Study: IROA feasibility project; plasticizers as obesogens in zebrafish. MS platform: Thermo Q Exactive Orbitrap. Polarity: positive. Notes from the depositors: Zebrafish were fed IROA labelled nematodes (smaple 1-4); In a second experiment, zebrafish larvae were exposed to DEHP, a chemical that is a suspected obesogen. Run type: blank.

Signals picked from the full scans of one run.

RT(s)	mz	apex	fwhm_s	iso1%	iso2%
825	89.506	3.5e4	3	-	-
825	345.167	1.9e4	3	-	-
825	261.241	1.7e4	5	-	-
826	241.235	1.6e4	12	-	-
827	297.242	2.6e4	5	-	-
827	117.070	4.8e4	3	-	-
827	319.224	1.9e4	4	-	-
827	255.232	3.8e4	3	-	-
827	338.229	2.2e4	3	-	-
827	82.022	2.1e4	8	-	-
827	257.190	1.9e4	4	-	-
828	214.216	1.9e4	3	-	-
828	325.144	1.3e5	2	24	-
828	370.200	5.2e4	3	26	-
828	197.096	6.3e4	3	18	-
828	267.194	5.3e4	3	-	-
828	356.184	3.8e4	3	23	-
828	84.058	3.4e4	5	-	-
828	363.099	2.9e4	3	-	-
829	89.506	4.0e4	3	-	-
829	189.127	1.7e4	2	-	-
829	277.178	3.9e4	3	20	-
829	221.117	6.6e4	3	16	-
830	90.507	3.6e4	5	-	-
830	258.242	3.4e4	3	-	-
830	410.348	1.8e4	5	-	-
831	219.174	8.5e4	3	16	-
831	237.184	5.7e4	3	-	-
831	260.201	4.1e4	3	22	-
831	84.058	3.7e4	3	-	-
831	163.111	3.2e4	3	-	-
831	293.209	1.8e4	4	-	-
831	79.018	5.9e4	1	-	-
831	125.060	3.7e4	3	-	-
831	89.507	3.6e4	5	-	-
831	413.265	2.4e4	138	29	-
832	210.167	1.9e4	3	-	-
832	79.018	6.3e4	1	-	-
832	444.332	2.2e4	3	-	-
832	70.013	6.3e4	21	-	-
833	261.241	1.7e4	4	-	-
833	84.058	4.1e4	1	-	-
833	357.299	2.7e4	3	-	-
833	83.040	2.5e4	4	-	-
833	397.292	2.0e4	3	-	-
833	193.158	4.2e4	3	-	-
834	82.022	1.6e4	2	-	-
834	445.254	1.2e5	3	28	-
834	427.068	8.5e4	3	34	32
834	405.262	6.5e4	3	29	-
834	366.320	2.8e4	6	-	-
835	167.055	1.2e5	3	-	-
835	190.071	1.1e5	3	-	-
835	406.138	8.1e4	3	-	-
835	149.045	8.1e4	3	-	-
835	224.062	3.2e4	3	-	-
835	355.069	3.0e4	3	-	-
835	281.049	1.8e4	3	-	-
835	408.136	1.8e4	3	-	-
835	420.155	7.3e4	3	35	21
835	266.149	4.6e4	3	-	-
835	407.138	3.6e4	3	-	-
835	234.546	2.5e4	3	-	-
835	225.060	1.6e4	3	-	-
835	84.058	4.5e4	3	-	-
835	90.507	3.2e4	3	-	-
835	400.306	2.4e4	3	-	-
835	299.257	2.4e4	4	-	-
835	82.022	1.8e4	1	-	-
835	315.252	1.9e4	3	-	-
836	221.153	5.9e4	3	-	-
836	243.135	4.9e4	3	-	-
836	281.247	2.8e4	5	-	-
836	165.091	2.4e4	3	-	-
836	238.179	1.9e4	2	-	-
836	79.018	5.8e4	5	-	-
836	271.227	4.6e4	3	24	-
836	321.239	2.8e4	3	-	-
836	235.168	2.7e4	4	-	-
836	82.022	2.1e4	2	-	-
836	498.399	1.9e4	3	-	-
836	83.041	2.7e4	10	-	-
837	89.507	3.0e4	1	-	-
837	231.138	1.8e4	2	-	-
838	255.232	5.8e4	3	19	-
839	327.250	5.5e4	4	22	-
839	237.184	4.9e4	3	18	-
839	84.058	3.9e4	3	-	-
839	322.293	6.7e4	3	18	-
839	305.267	5.1e4	6	24	-
839	272.257	4.0e4	3	-	-
839	258.242	3.2e4	3	-	-
839	108.518	2.9e4	130	-	-
839	361.234	2.0e4	2	-	-
839	356.279	2.2e4	3	-	-
840	79.018	5.5e4	4	-	-
840	225.221	4.8e4	6	-	-
840	454.374	3.0e4	3	38	-
841	83.056	2.1e4	7	-	-
841	342.169	1.9e4	2	-	-
